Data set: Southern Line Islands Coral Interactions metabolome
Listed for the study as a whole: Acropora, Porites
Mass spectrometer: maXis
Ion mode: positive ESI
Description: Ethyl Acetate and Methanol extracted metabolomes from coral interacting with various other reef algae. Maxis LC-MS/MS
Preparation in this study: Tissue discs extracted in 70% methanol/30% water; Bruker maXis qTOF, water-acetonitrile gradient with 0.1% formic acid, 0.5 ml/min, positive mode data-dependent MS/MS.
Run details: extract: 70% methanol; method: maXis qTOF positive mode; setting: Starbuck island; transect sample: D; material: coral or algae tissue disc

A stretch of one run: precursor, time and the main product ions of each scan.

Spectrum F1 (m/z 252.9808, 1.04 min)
strong (>30%): 105.081 133.006 139.977 140.925 164.182 183.931 198.945 199.939 216.960 218.952 226.089 232.980 234.974 236.969 250.972
medium (5-30%): 119.072 125.958 171.860 177.911 195.932 200.968 208.940 217.960 235.976

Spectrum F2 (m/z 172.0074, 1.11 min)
strong (>30%): 70.047 96.884 116.940 118.929 134.955 138.963 138.979 147.000 156.977
medium (5-30%): 69.994 90.909 113.952 119.931 120.967 136.932

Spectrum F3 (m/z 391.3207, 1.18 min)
strong (>30%): 149.039 265.881 269.892 353.028
medium (5-30%): 145.986 150.040 167.046 176.904 265.275 266.859 272.915 277.886 279.142 283.110 312.898 318.894 329.921 343.002 356.871 362.856 363.326

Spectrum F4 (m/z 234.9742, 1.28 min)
strong (>30%): 115.975 136.984 138.979 150.976 152.965 154.946 166.971 167.942 170.981 172.952 179.964 198.946 198.980 200.961 202.095 206.145 216.960 218.952
medium (5-30%): 78.036 86.941 119.929 165.916 184.984 198.072 212.979

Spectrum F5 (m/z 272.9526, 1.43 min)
strong (>30%): 122.051 154.948 155.027 191.938 198.961 206.914 222.132 230.952 231.942 234.974 235.878 244.961 260.929 269.016
medium (5-30%): 44.995 117.069 142.138 161.080 163.103 175.169 196.945 196.967 200.948 204.949 209.972 211.086 216.961 219.070 225.019 234.020 234.197 237.885 255.279 257.986 268.895 271.175

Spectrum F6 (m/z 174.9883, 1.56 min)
strong (>30%): 94.908 98.963 100.883 100.965 116.942 118.974 119.024 120.975 122.959 134.953 138.967 139.960 140.971 156.975 157.006 158.978 174.989
medium (5-30%): 133.008 145.098 148.962

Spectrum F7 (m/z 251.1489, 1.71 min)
strong (>30%): 198.948 234.975
medium (5-30%): 53.938 134.964 138.983 146.926 150.975 156.927 156.999 173.083 175.981 180.919 180.937 194.947 196.950 205.962 212.935 213.936 216.959 217.966 217.987 220.956 232.989 235.967
weak (<5%): 107.028

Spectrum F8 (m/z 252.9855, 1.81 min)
strong (>30%): 185.135 198.949 199.943 216.957 234.975
medium (5-30%): 77.887 104.977 116.968 138.976 149.149 160.984 170.977 190.960 200.940 217.952 219.034 235.961 235.982 236.971 238.100 252.987
weak (<5%): 127.149

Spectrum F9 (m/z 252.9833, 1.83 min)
strong (>30%): 106.999 113.974 134.124 140.932 147.929 156.989 166.915 166.977 167.924 168.940 168.991 180.935 182.955 183.959 193.923 195.929 198.946 200.952 216.965 217.946 218.950 231.006 234.975 252.987
medium (5-30%): 107.098 134.955 207.117 208.001 235.964

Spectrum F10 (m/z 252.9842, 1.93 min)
strong (>30%): 216.959 234.974 236.972
medium (5-30%): 106.983 135.045 138.973 142.002 155.933 156.999 157.966 158.905 160.997 161.199 168.940 176.074 176.949 177.930 179.961 184.927 187.025 198.944 199.945 201.968 203.958 214.979 217.967 218.964 223.931 227.177 235.976 236.912
weak (<5%): 139.013 201.191 219.833

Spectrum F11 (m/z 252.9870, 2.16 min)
strong (>30%): 94.052 120.965 145.076 155.986 177.877 191.957 198.950 200.928 200.971 216.958 234.973
medium (5-30%): 104.981 114.020 122.090 132.962 134.960 142.002 167.940 178.935 180.951 187.987 193.092 199.950 203.958 217.952 218.952 236.961 244.266

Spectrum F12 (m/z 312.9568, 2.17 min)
strong (>30%): 148.091 173.020 191.100 192.907 203.921 214.956 241.147 250.969 258.920 276.944 278.932 286.920 287.933 294.941 297.179
medium (5-30%): 228.912 237.903 276.908 295.948 302.920
